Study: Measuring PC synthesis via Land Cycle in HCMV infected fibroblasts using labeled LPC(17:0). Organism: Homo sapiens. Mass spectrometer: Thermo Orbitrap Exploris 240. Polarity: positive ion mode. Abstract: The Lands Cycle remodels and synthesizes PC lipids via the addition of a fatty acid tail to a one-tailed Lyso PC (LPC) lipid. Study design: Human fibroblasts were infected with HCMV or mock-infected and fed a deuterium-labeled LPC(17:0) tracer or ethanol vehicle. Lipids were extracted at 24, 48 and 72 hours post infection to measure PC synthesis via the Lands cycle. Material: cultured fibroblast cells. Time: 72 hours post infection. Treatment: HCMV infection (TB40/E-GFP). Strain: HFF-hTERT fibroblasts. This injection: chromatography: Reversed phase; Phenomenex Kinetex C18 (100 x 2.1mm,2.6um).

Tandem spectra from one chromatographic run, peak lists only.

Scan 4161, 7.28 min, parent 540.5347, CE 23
"256.2639","2.1"  "283.0479","1.6"  "299.0617","1.3"  "301.0588","5.2"  "302.0591","2.8"  "303.0572","1.9"  "311.2948","1.4"  "419.0327","2.7"
"507.1039","4.0"  "540.5346","100.0"

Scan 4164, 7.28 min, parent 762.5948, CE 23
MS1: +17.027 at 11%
"184.0732","100.0"  "577.5188","7.4"  "762.5923","9.0"

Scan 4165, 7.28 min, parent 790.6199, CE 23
"184.0732","69.6"  "185.0769","7.6"  "605.5496","100.0"  "606.5531","5.3"  "649.5180","14.8"  "790.6230","14.4"

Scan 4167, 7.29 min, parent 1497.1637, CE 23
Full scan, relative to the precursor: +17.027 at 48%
"184.0732","100.0"  "185.0769","6.2"  "746.5685","25.7"  "747.5721","30.1"  "751.6002","31.3"  "752.6036","24.4"  "768.5505","9.3"  "769.5524","3.8"

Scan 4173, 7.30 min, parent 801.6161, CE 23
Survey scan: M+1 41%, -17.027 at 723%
"184.0732","100.0"  "801.6163","23.3"

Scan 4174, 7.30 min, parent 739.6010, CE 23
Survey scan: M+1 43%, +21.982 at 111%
"184.0732","100.0"  "185.0769","6.0"  "680.4991","3.4"  "739.5977","28.9"

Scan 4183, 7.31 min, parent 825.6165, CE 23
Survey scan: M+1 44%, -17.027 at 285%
"184.0731","100.0"  "825.6160","27.5"

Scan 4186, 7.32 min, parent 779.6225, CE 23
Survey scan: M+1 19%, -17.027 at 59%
"184.0731","100.0"  "185.0768","22.0"  "186.0775","9.3"  "638.5220","29.0"  "721.4777","3.1"  "779.6210","28.5"

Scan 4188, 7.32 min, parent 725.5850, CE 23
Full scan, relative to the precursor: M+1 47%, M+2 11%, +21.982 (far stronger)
"184.0732","100.0"  "362.2773","3.8"  "725.5845","23.6"

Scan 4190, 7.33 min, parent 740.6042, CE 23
"184.0732","100.0"  "185.0769","14.7"  "599.5025","5.0"  "740.6052","30.9"

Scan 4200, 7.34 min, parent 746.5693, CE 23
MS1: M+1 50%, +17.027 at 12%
"184.0731","100.0"  "746.5688","23.0"

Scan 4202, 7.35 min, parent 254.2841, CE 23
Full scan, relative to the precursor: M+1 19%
"97.1011","0.5"  "254.2840","100.0"

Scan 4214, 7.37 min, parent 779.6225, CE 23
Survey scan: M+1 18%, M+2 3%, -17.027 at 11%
"146.9816","3.3"  "184.0731","100.0"  "185.0768","24.9"  "186.0775","19.5"  "596.5648","3.4"  "597.4850","12.5"  "638.5219","3.7"  "639.5264","32.0"
"721.4768","18.5"

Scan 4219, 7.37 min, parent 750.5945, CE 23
"184.0731","100.0"  "750.5922","8.1"

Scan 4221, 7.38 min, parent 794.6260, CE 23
"86.0964","11.1"  "146.9817","19.5"  "184.0732","86.7"  "589.5187","11.3"  "611.5004","64.3"  "612.5026","3.1"  "653.5436","3.3"  "735.4932","100.0"
"736.4984","5.9"

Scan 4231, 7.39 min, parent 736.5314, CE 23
"184.0732","100.0"  "185.0769","21.0"  "186.0776","7.1"  "359.2581","12.5"  "378.2768","4.6"  "594.5504","3.1"  "595.5538","18.5"

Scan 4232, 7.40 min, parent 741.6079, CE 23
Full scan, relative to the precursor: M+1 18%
"184.0731","100.0"  "185.0769","23.0"  "186.0775","10.9"  "601.5185","8.1"  "617.5343","3.9"  "682.5148","9.4"  "741.6069","34.3"

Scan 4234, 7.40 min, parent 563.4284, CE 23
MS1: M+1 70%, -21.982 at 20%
"264.2685","3.8"  "563.4278","100.0"

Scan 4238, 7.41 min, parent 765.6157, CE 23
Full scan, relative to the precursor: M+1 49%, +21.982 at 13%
"184.0731","100.0"  "765.6156","27.8"

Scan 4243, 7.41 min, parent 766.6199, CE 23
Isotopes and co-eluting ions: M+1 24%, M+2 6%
"184.0732","100.0"  "185.0769","12.4"  "766.6201","28.7"

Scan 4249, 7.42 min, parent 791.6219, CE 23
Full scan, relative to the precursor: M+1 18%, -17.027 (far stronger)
"184.0732","100.0"  "185.0770","19.4"  "186.0775","7.7"  "605.5496","3.3"  "606.5533","32.8"  "791.6234","24.8"

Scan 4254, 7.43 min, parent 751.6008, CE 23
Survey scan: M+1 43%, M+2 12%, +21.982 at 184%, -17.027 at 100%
"184.0732","100.0"  "751.6003","22.6"

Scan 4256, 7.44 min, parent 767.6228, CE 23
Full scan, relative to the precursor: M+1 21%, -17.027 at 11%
"184.0732","100.0"  "185.0769","25.3"  "186.0776","17.7"  "585.4845","4.6"  "627.5339","15.3"  "709.4771","8.3"

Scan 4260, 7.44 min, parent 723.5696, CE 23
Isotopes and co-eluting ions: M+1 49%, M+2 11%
"361.2737","4.6"  "582.5499","100.0"  "583.5536","3.3"

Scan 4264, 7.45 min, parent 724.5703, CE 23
"203.1795","4.0"  "269.2263","3.7"  "361.2739","78.3"  "364.2611","24.5"  "582.5502","8.1"  "583.5536","100.0"

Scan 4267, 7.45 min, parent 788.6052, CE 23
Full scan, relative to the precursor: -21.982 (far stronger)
"86.0964","3.4"  "146.9817","7.1"  "184.0731","100.0"  "583.5536","3.2"  "604.5316","3.1"  "605.5352","14.7"  "728.5246","3.7"  "729.5281","26.8"
"788.6024","52.9"

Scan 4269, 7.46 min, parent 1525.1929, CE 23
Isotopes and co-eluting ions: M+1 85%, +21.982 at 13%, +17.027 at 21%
"184.0732","100.0"  "760.5844","54.1"  "761.5883","4.6"  "765.6159","55.8"  "766.6205","3.4"  "1525.1932","51.9"

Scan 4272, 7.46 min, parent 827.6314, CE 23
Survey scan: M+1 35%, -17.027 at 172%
"184.0732","100.0"  "185.0769","3.3"  "827.6310","24.5"

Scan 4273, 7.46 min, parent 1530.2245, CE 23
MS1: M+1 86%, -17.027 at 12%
"184.0732","100.0"  "185.0769","6.1"  "760.5855","3.2"  "765.6160","56.3"  "766.6193","52.9"

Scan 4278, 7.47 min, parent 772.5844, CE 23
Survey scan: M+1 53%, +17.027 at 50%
"184.0733","100.0"  "772.5849","22.0"

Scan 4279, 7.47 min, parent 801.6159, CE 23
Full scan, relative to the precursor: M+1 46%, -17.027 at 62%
"184.0732","100.0"  "801.6161","22.6"

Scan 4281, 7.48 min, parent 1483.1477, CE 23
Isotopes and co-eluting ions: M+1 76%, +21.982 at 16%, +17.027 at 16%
"184.0733","100.0"  "760.5850","25.7"  "765.6157","82.0"  "766.6199","4.6"

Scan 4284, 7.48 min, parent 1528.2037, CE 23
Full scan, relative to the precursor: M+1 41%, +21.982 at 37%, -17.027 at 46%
"184.0732","100.0"  "185.0768","11.5"  "760.5844","11.3"  "761.5881","19.7"  "762.5909","17.0"  "763.5953","8.9"  "765.6157","14.2"  "766.6193","20.1"
"767.6222","16.3"  "1528.2051","41.4"

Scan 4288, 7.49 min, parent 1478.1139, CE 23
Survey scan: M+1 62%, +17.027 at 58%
"184.0732","100.0"  "718.5734","4.4"  "760.5845","95.5"  "761.5884","6.1"  "765.6156","5.0"  "766.6189","4.4"

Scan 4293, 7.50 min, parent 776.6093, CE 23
"184.0733","100.0"  "591.5347","9.7"  "776.6074","8.0"

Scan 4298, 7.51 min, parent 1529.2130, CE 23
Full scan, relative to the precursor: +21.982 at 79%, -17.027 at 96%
"184.0732","100.0"  "185.0769","5.6"  "762.5912","6.4"  "763.5956","5.3"  "764.6091","17.9"  "765.6161","59.8"  "766.6186","7.4"  "767.6217","6.4"
"787.5981","8.8"  "1529.2145","27.7"

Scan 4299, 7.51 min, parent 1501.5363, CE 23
"184.0733","100.0"  "723.4928","17.8"  "724.4958","14.3"  "760.5834","17.1"  "765.6167","17.7"  "766.6194","13.6"  "782.5662","66.9"  "783.5701","73.8"
"784.5765","18.3"  "787.5978","11.0"

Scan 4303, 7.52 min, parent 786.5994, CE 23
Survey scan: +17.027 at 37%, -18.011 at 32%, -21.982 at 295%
"184.0731","100.0"  "728.5245","3.6"  "786.5990","25.5"

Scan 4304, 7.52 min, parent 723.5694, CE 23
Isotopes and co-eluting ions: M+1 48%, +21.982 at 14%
"184.0733","33.6"  "264.2687","3.5"  "361.2737","26.5"  "362.2772","35.0"  "364.2610","12.0"  "365.2646","10.0"  "582.5501","11.2"  "583.5533","18.7"
"584.5567","100.0"  "601.5063","3.5"

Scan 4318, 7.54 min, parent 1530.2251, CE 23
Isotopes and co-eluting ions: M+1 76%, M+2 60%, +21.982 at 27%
"184.0733","100.0"  "185.0769","10.9"  "760.5854","8.3"  "765.6160","24.0"  "766.6190","28.3"  "767.6226","24.8"  "768.6291","8.7"  "782.5656","7.9"
"787.5989","12.9"  "788.6009","10.8"

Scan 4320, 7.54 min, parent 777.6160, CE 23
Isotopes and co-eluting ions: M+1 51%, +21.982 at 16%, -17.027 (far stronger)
"184.0732","100.0"  "777.6161","22.8"

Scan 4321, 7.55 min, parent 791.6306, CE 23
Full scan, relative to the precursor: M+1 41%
"184.0731","100.0"  "606.5531","3.2"  "791.6304","23.6"

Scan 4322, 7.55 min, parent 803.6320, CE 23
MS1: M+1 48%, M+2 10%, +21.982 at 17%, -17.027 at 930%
"184.0732","100.0"  "744.4982","3.6"  "803.6345","23.5"

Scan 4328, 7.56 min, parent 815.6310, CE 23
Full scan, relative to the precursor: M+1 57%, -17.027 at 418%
"184.0731","100.0"  "630.5526","3.3"  "631.5632","3.1"  "815.6308","22.7"

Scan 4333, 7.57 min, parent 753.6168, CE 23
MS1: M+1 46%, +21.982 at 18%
"184.0732","100.0"  "185.0768","13.5"  "613.5147","4.6"

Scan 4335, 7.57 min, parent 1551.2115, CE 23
"184.0732","100.0"  "185.0769","6.1"  "728.5253","5.8"  "760.5842","6.3"  "765.6163","26.7"  "766.6190","22.2"  "786.5999","25.1"  "787.6006","49.9"
"788.6017","5.7"  "808.5823","11.7"

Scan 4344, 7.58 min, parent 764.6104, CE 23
"184.0731","100.0"  "764.6086","9.1"

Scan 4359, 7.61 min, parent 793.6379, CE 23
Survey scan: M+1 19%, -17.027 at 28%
"184.0732","100.0"  "185.0769","12.4"  "610.5814","5.8"  "654.5518","10.6"  "736.4966","4.3"

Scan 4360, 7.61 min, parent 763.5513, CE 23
"184.0732","100.0"  "185.0769","16.5"  "186.0775","9.7"  "378.2767","5.3"  "379.2796","3.8"  "385.2737","16.7"  "386.2771","19.8"

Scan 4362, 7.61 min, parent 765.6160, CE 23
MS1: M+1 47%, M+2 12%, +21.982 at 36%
"184.0732","100.0"  "765.6158","25.2"

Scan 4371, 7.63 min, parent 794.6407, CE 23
"184.0732","100.0"  "185.0768","4.7"  "653.5479","9.1"

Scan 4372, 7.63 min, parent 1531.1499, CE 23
"184.0732","100.0"  "185.0770","5.7"  "627.5347","5.8"  "628.5387","4.9"  "728.5248","6.3"  "765.6160","43.2"  "766.6191","33.5"  "782.5702","4.8"
"786.6008","11.3"  "787.5995","35.7"

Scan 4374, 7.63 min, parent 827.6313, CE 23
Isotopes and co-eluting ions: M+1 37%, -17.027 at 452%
"184.0731","100.0"  "827.6303","25.9"

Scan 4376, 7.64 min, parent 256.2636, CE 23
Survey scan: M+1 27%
"256.1860","0.8"  "256.2634","100.0"

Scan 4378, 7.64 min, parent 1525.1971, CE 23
"184.0732","100.0"  "185.0770","6.0"  "760.5848","17.6"  "761.5886","20.6"  "765.6158","29.4"  "766.6190","18.9"  "782.5694","13.8"  "787.5994","15.5"
"788.5167","3.8"  "788.6031","12.9"

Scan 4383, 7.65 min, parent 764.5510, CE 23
"184.0731","100.0"

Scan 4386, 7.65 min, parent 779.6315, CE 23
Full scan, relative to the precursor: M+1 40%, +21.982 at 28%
"184.0732","100.0"  "779.6313","27.6"

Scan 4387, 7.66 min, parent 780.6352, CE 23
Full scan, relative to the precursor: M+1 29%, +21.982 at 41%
"184.0732","100.0"  "185.0769","13.3"  "639.5333","4.9"  "780.6359","29.7"

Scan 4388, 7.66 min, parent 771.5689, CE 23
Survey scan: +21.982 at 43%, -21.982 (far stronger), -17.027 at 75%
"184.0732","100.0"  "185.0770","4.1"  "588.5036","5.0"  "630.5475","11.7"  "712.4965","10.7"  "771.5645","20.3"

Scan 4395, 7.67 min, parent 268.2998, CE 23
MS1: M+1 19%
"83.0855","0.6"  "268.2996","100.0"
